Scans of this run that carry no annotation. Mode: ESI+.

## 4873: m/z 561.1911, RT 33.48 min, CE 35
Mass: 279.303,457.914,498.675,519.841
abundance: 80,86,62,100

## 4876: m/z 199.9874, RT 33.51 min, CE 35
Mass: 93.023,111.082,158.946
abundance: 2,3,100

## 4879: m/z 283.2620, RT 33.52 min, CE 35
Mass: 107.115,108.902,110.973,133.016,149.139,167.111,177.093,182.037,198.876,223.284,223.999,225.130,227.108,242.093,247.314,248.210,259.885,265.153,266.159
abundance: 6,3,10,6,12,6,6,2,12,4,3,4,6,2,26,5,4,100,3

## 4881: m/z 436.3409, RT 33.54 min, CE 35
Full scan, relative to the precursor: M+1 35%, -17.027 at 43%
Mass: 278.859,381.035,391.128,399.873,417.918
abundance: 3,2,100,3,3

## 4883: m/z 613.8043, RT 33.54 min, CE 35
Mass: 335.066,572.773
abundance: 64,100

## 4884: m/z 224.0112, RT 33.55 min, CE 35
Mass: 169.111,178.067,182.977,200.772,207.096,208.245,215.057
abundance: 9,13,100,12,88,3,60

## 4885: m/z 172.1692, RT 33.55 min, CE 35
Mass: 78.056,89.090,89.867,130.942,154.011,155.146
abundance: 9,5,4,100,68,4

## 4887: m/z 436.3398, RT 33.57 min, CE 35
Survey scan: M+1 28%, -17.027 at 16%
Mass: 148.917,338.034,391.017,396.184,409.284,413.023,413.883,426.811
abundance: 3,3,100,3,5,4,3,3

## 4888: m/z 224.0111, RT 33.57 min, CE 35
Mass: 134.936,164.055,164.928,178.001,180.101,183.001,200.800,203.870,205.776,207.101,208.077
abundance: 3,3,4,4,5,100,3,3,5,57,3

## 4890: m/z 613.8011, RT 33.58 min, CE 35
Mass: 566.552,595.321
abundance: 100,23

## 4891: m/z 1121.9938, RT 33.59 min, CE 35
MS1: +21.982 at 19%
Mass: 443.172,667.148,766.291,778.162,790.301,878.117,879.034,886.997,890.138,891.446,970.077,971.405,990.177,991.224
abundance: 10,10,6,19,19,33,23,3,46,9,12,6,100,17

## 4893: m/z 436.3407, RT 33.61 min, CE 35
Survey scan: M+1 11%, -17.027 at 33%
Mass: 282.299,343.300,390.984,401.231,417.958,418.747
abundance: 2,2,100,3,3,2

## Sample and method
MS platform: LTQ-FT (Thermo Fisher Scientific)
Sample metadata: a blank or control run
Study: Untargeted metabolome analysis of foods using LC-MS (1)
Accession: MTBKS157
